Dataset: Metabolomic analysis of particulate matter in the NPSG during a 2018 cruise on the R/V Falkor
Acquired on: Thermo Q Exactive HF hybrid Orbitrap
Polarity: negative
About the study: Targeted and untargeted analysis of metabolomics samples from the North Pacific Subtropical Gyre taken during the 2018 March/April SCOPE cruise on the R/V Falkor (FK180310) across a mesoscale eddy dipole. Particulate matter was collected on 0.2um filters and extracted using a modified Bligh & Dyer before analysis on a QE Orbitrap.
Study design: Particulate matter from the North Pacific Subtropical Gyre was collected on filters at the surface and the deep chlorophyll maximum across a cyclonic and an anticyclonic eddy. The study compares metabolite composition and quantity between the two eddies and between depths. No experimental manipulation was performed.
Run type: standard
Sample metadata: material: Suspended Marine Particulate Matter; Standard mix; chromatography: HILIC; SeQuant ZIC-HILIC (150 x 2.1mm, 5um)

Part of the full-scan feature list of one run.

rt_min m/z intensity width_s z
0.50 60.974 2.0e5 30 -
0.50 61.010 1.6e5 23 -
0.52 61.027 2.6e5 42 -
0.52 83.049 1.1e5 7 -
0.53 116.933 1.7e5 10 -
0.53 205.159 8.7e4 5 -
0.55 287.114 1.1e5 26 -
0.55 349.188 8.1e4 7 -
0.56 65.997 7.5e5 10 -
0.56 111.055 6.1e5 6 -
0.56 61.017 4.4e5 5 -
0.56 164.082 1.5e5 12 -
0.56 61.009 1.4e5 34 -
0.56 165.078 1.3e5 6 -
0.58 66.009 5.5e5 10 -
0.58 97.040 2.4e5 12 -
0.58 110.043 1.7e5 11 -
0.58 60.974 1.7e5 12 -
0.58 80.011 1.2e5 11 -
0.59 60.967 4.1e5 13 -
0.61 110.035 5.2e5 10 -
0.61 96.056 4.1e5 7 -
0.61 114.019 3.5e5 12 -
0.61 161.046 3.1e5 7 -
0.61 67.029 3.0e5 20 -
0.61 108.019 3.0e5 17 -
0.61 111.019 2.8e5 7 -
0.61 96.008 2.3e5 9 -
0.61 152.046 2.2e5 8 -
0.61 76.987 2.2e5 8 -
0.61 69.008 2.1e5 16 -
0.61 127.050 1.8e5 8 -
0.61 113.035 1.7e5 7 -
0.61 120.019 1.7e5 13 -
0.61 92.032 1.1e5 7 -
0.61 84.044 1.0e5 9 -
0.62 60.869 5.9e5 4 -
0.62 227.353 1.7e5 11 -
0.62 214.080 1.7e5 24 -
0.62 315.146 1.6e5 65 -
0.62 138.019 1.3e5 14 -
0.62 158.008 1.0e5 6 -
0.64 61.017 4.3e5 10 -
0.64 107.037 1.2e5 9 -
0.65 278.133 1.1e5 21 -
0.65 229.144 1.1e5 27 -
0.65 169.051 1.0e5 15 -
0.67 305.125 1.4e5 26 -
0.67 117.091 1.3e5 28 -
0.68 175.062 4.5e5 6 -
0.68 118.917 1.5e5 22 -
0.70 273.099 1.6e5 37 -
0.71 331.177 1.3e5 22 -
0.71 299.150 1.2e5 5 -
0.71 247.119 1.1e5 29 -
0.71 301.130 1.0e5 9 -
0.71 243.088 9.4e4 7 -
0.71 92.049 8.5e4 6 -
0.73 227.129 1.5e5 27 -
0.73 275.150 1.2e5 19 -
0.73 169.098 1.1e5 10 -
0.73 199.134 1.0e5 5 -
0.73 373.188 1.0e5 6 -
0.74 263.114 1.7e5 56 -
0.74 229.108 1.5e5 37 -
0.74 280.265 1.2e5 5 -
0.77 363.167 1.1e5 13 -
0.77 134.981 8.9e4 9 -
0.79 68.013 5.9e5 6 -
0.79 66.009 4.8e5 5 -
0.79 225.089 2.3e5 9 -
0.79 184.062 2.1e5 7 -
0.79 216.089 1.8e5 10 -
0.79 150.030 1.7e5 8 -
0.79 123.019 1.6e5 15 -
0.79 204.089 1.5e5 14 -
0.79 83.049 1.2e5 14 -
0.79 199.097 9.9e4 15 -
0.81 92.024 7.2e5 5 -
0.81 130.040 6.7e5 7 -
0.81 131.035 6.0e5 20 -
0.81 136.051 5.9e5 6 -
0.81 171.067 5.5e5 7 -
0.81 186.078 5.3e5 11 -
0.81 133.051 4.9e5 10 -
0.81 163.062 4.9e5 10 -
0.81 118.040 4.8e5 8 -
0.81 124.051 4.2e5 18 -
0.81 162.067 3.7e5 17 -
0.81 189.078 3.4e5 8 -
0.81 173.082 2.9e5 11 -
0.81 213.089 2.3e5 13 -
0.81 90.009 2.1e5 17 -
0.81 116.024 2.0e5 6 -
0.81 190.073 1.9e5 22 -
0.81 135.055 1.9e5 23 -
0.81 210.078 1.7e5 18 -
0.81 174.078 1.5e5 18 -
0.81 156.056 1.4e5 27 -
0.81 108.039 1.3e5 10 -
0.81 303.145 1.2e5 12 -
0.81 237.090 1.2e5 13 -
0.81 217.072 1.0e5 12 -
0.81 188.057 1.0e5 10 -
0.82 174.067 1.3e5 6 -
0.82 61.008 1.3e5 12 -
0.82 200.173 1.1e5 36 -
0.84 60.870 5.0e5 8 -
0.84 285.135 1.1e5 18 -
0.85 89.013 1.6e5 8 -
0.87 227.342 1.8e5 4 -
0.87 60.975 1.1e5 6 -
0.87 158.008 8.1e4 12 -
0.88 275.151 1.3e5 5 -
0.88 172.976 1.3e5 46 -
0.90 152.046 1.3e5 10 -
0.90 125.060 8.5e4 5 -
0.91 138.066 4.5e5 14 -
0.91 191.093 1.9e5 20 -
0.91 227.346 1.7e5 17 -
0.91 331.140 8.6e4 7 -
0.91 215.165 8.3e4 9 -
0.93 169.086 9.0e4 11 -
0.94 61.009 1.6e5 22 -
0.94 299.150 1.1e5 10 -
0.94 245.140 8.6e4 6 -
0.94 80.916 8.3e4 9 -
0.96 238.949 1.6e5 14 -
0.96 246.930 1.2e5 11 -
0.96 143.915 8.9e4 9 -
0.96 293.125 7.9e4 12 -
0.97 76.969 3.9e5 54 -
0.97 195.905 1.1e5 22 -
0.97 199.097 1.1e5 11 -
0.97 301.166 1.0e5 6 -
0.99 61.017 4.8e5 9 -
0.99 60.967 4.1e5 10 -
0.99 125.035 2.9e5 9 -
0.99 96.008 2.2e5 22 -
0.99 84.044 1.4e5 7 -
0.99 257.140 1.3e5 7 -
0.99 345.156 1.1e5 14 -
0.99 103.039 9.8e4 11 -
0.99 165.019 8.5e4 5 -
1.00 159.067 6.9e5 9 -
1.00 107.043 6.7e5 8 -
1.00 171.067 6.4e5 9 -
1.00 133.051 6.1e5 8 -
1.00 186.078 5.9e5 9 -
1.00 118.040 5.6e5 8 -
1.00 107.024 5.2e5 8 -
1.00 147.067 4.9e5 8 -
1.00 93.008 3.6e5 9 -
1.00 183.067 2.4e5 12 -
1.00 116.024 2.0e5 16 -
1.00 228.089 2.0e5 6 -
1.00 67.029 1.9e5 19 -
1.00 165.078 1.8e5 6 -
1.00 139.050 1.7e5 7 -
1.00 135.055 1.6e5 16 -
1.00 134.894 1.6e5 12 -
1.00 239.106 1.5e5 28 -
1.00 84.027 1.5e5 7 -
1.00 199.061 1.4e5 7 -
1.00 162.078 1.2e5 14 -
1.00 102.055 1.0e5 20 -
1.00 205.072 9.7e4 15 -
1.00 275.151 9.3e4 6 -
1.02 107.037 1.3e5 7 -
1.02 301.129 1.0e5 8 -
1.02 247.119 9.8e4 10 -
1.03 158.072 1.4e5 12 -
1.05 61.002 3.6e5 6 -
1.05 119.060 2.1e5 10 -
1.05 227.338 1.8e5 12 -
1.05 174.067 1.2e5 6 -
1.05 110.024 1.1e5 14 -
1.07 373.187 1.3e5 7 -
1.07 305.125 1.2e5 24 -
1.08 150.066 7.7e5 6 -
1.08 81.045 7.7e5 10 -
1.08 157.051 7.6e5 8 -
1.08 111.055 7.1e5 4 -
1.08 66.009 6.5e5 13 -
1.08 122.035 6.1e5 4 -
1.08 124.051 5.1e5 14 -
1.08 110.035 5.1e5 13 -
1.08 95.024 5.1e5 4 -
1.08 99.019 5.0e5 6 -
1.08 114.019 4.9e5 8 -
1.08 175.062 4.5e5 8 -
1.08 144.056 3.8e5 10 -
1.08 134.071 3.7e5 7 -
1.08 111.019 3.5e5 8 -
1.08 108.056 3.4e5 13 -
1.08 69.008 3.2e5 6 -
1.08 202.073 3.2e5 4 -
1.08 100.039 2.3e5 18 -
1.08 94.004 2.2e5 12 -
1.08 188.057 2.0e5 6 -
1.08 123.019 1.8e5 3 -
1.08 160.062 1.6e5 16 -
1.08 108.039 1.6e5 9 -
1.08 188.094 1.4e5 7 -
1.08 184.062 1.4e5 6 -
1.08 113.035 1.3e5 7 -
1.08 84.044 1.3e5 7 -
1.08 158.046 1.3e5 21 -
1.10 122.967 2.3e5 10 -
1.10 80.011 2.1e5 20 -
1.10 188.939 1.6e5 10 -
1.10 84.008 1.4e5 33 -
1.10 228.932 1.4e5 4 -
1.10 117.019 1.2e5 4 -
1.11 165.019 6.7e5 6 -
1.11 100.984 4.8e5 6 -
1.11 121.028 3.3e5 9 -
1.11 89.023 3.2e5 5 -
1.11 281.249 2.8e5 4 -
1.11 227.202 2.5e5 11 -
1.11 311.169 2.0e5 4 -
1.11 246.930 1.8e5 11 -
1.11 72.992 1.6e5 16 -
1.11 60.974 1.4e5 6 -
1.11 217.072 1.1e5 12 -
1.13 60.957 2.9e5 19 -
1.13 151.039 8.9e4 5 -
1.14 98.035 8.0e4 6 -
1.16 157.051 7.4e5 4 -
1.16 133.051 6.0e5 4 -
1.16 146.071 4.4e5 7 -
1.16 172.062 3.5e5 18 -
1.16 198.078 3.4e5 19 -
1.16 225.089 2.8e5 12 -
1.16 133.040 2.7e5 3 -
1.16 227.334 2.3e5 19 -
1.16 161.046 2.2e5 20 -
1.16 89.013 2.1e5 5 -
1.16 169.098 1.1e5 16 -
1.17 123.055 6.7e5 5 -
1.17 119.024 1.9e5 24 -
1.19 60.973 1.6e5 31 -
1.20 60.967 5.2e5 6 -
1.20 117.928 4.6e5 13 -
1.20 263.114 1.4e5 17 -
1.20 277.166 9.4e4 8 -
1.22 391.198 1.9e5 47 -
1.22 61.009 1.8e5 27 -
1.22 214.081 1.7e5 31 -
1.22 331.140 9.1e4 8 -
1.24 164.082 1.4e5 10 -
1.24 349.187 1.2e5 18 -
1.25 227.129 1.5e5 43 -
1.25 229.144 1.4e5 27 -
1.25 229.108 1.1e5 8 -
1.25 151.039 1.1e5 6 -
1.25 345.156 7.9e4 8 -
1.27 329.161 1.1e5 5 -
1.28 61.005 1.3e5 12 -
1.30 60.869 4.6e5 9 -
1.30 92.049 1.1e5 13 -
1.31 101.023 1.5e5 29 -
1.31 60.974 1.4e5 17 -
1.33 233.191 1.1e5 12 -
1.34 303.145 1.4e5 27 -
1.36 199.097 9.0e4 16 -
1.37 301.129 1.2e5 9 -
1.37 373.188 8.5e4 18 -
1.37 103.039 8.4e4 10 -
1.39 61.001 7.7e5 7 -
1.39 60.869 5.7e5 4 -
1.39 61.027 2.9e5 27 -
1.39 172.976 1.6e5 52 -
1.39 213.089 1.1e5 6 -
1.39 195.905 9.8e4 12 -
1.39 133.984 9.1e4 11 -
1.41 148.051 7.5e5 12 -
1.41 163.062 7.3e5 9 -
1.41 124.051 5.6e5 9 -
1.41 108.019 3.2e5 17 -
1.41 60.967 3.1e5 10 -
1.41 97.065 2.4e5 24 -
1.41 164.046 1.7e5 17 -
1.41 160.062 1.7e5 8 -
1.41 165.077 1.6e5 15 -
1.41 110.043 1.5e5 20 -
1.41 237.089 1.0e5 7 -
1.41 135.030 9.7e4 8 -
1.42 117.928 3.8e5 30 -
1.42 278.133 1.2e5 28 -
1.42 331.177 9.7e4 21 -
1.42 125.060 8.2e4 7 -
1.44 158.008 1.1e5 26 -
1.44 184.007 1.0e5 16 -
1.47 60.763 1.1e5 9 -
1.48 65.997 7.4e5 9 -
1.48 99.019 3.6e5 11 -
1.48 115.050 1.1e5 7 -
1.50 123.055 5.8e5 10 -
1.50 111.055 5.3e5 5 -
1.50 138.066 5.1e5 16 -
1.50 84.044 1.8e5 22 -
1.50 96.976 1.3e5 29 -
1.50 117.091 1.1e5 13 -
1.50 80.011 9.7e4 9 -
1.51 76.969 3.8e5 33 -
1.51 375.203 1.7e5 93 -
1.51 239.140 1.3e5 40 -
1.51 331.140 1.1e5 5 -
1.53 263.114 9.5e4 8 -
1.54 545.235 1.5e5 6 -
1.54 227.092 1.1e5 17 -
1.56 84.027 1.8e5 7 -
1.57 144.964 3.5e5 5 -
1.57 447.135 2.2e5 8 -
1.57 290.133 8.1e4 6 -
1.59 416.178 3.0e5 12 -
1.59 238.948 1.5e5 35 -
1.59 265.937 1.4e5 6 -
1.59 154.086 9.5e4 7 -
1.59 138.019 9.0e4 8 -
1.60 118.040 7.4e5 4 -
1.60 133.051 6.7e5 5 -
1.60 163.062 6.7e5 5 -
1.60 122.035 6.5e5 5 -
1.60 186.078 6.3e5 5 -
1.60 147.067 6.2e5 13 -
1.60 95.024 5.8e5 3 -
1.60 175.061 5.5e5 4 -
1.60 93.008 4.2e5 6 -
1.60 187.062 3.5e5 5 -
1.60 90.009 3.3e5 7 -
1.60 202.073 3.2e5 6 -
1.60 210.078 3.1e5 10 -
1.60 133.040 2.4e5 24 -
1.60 200.094 2.3e5 11 -
1.60 184.062 2.2e5 17 -
1.60 119.060 1.6e5 11 -
1.60 122.967 9.7e4 5 -
1.62 205.159 1.2e5 6 -
1.62 260.122 8.2e4 6 -
1.63 442.157 2.1e5 12 -
1.65 333.192 4.7e5 6 -
1.65 61.027 2.6e5 19 -
1.65 227.326 1.7e5 29 -
1.65 60.979 1.6e5 8 -
1.65 103.039 1.2e5 11 -
1.65 133.984 1.1e5 16 -
1.65 331.140 9.8e4 7 -
1.65 117.055 7.9e4 13 -
1.66 61.002 4.0e5 5 -
1.66 374.167 1.5e5 8 -
1.66 127.075 8.2e4 5 -
1.68 185.154 1.4e5 43 -
1.69 136.051 7.7e5 4 -
1.69 150.066 7.4e5 10 -
1.69 131.035 7.3e5 4 -
1.69 171.067 6.9e5 5 -
1.69 133.051 6.8e5 5 -
1.69 118.040 6.6e5 5 -
1.69 186.078 6.4e5 8 -
1.69 107.024 6.2e5 5 -
1.69 111.055 6.2e5 5 -
1.69 110.035 6.2e5 8 -
1.69 163.062 6.0e5 5 -
1.69 122.035 5.8e5 9 -
1.69 138.066 5.5e5 5 -
1.69 124.051 5.5e5 5 -
1.69 159.067 5.4e5 5 -
1.69 99.019 4.6e5 11 -
1.69 146.071 4.2e5 8 -
1.69 149.046 3.2e5 24 -
1.69 216.089 2.6e5 12 -
1.69 146.035 2.5e5 4 -
1.69 119.024 2.3e5 16 -
1.69 84.008 1.8e5 107 -
1.69 152.046 1.7e5 8 -
1.69 235.082 9.3e4 5 -
1.69 199.061 9.1e4 12 -
1.71 188.071 2.2e5 6 -
1.71 165.040 1.8e5 12 -
1.71 345.156 1.3e5 25 -
1.71 560.876 1.1e5 18 -
1.72 61.017 7.5e5 5 -
1.72 60.869 5.2e5 12 -
1.72 227.322 1.9e5 8 -
1.72 303.145 1.4e5 15 -
1.72 60.974 1.4e5 11 -
1.72 61.008 1.3e5 9 -
1.72 117.091 1.1e5 17 -
1.72 363.166 9.8e4 6 -
1.74 166.054 7.3e5 106 -
1.74 60.967 5.4e5 5 -
1.74 91.018 3.8e5 8 -
1.74 307.140 2.0e5 25 -
1.74 229.144 1.8e5 10 -
1.75 261.135 7.0e5 5 -
1.75 273.104 6.4e5 10 -
1.75 175.097 1.5e5 13 -
1.77 125.035 2.4e5 9 -
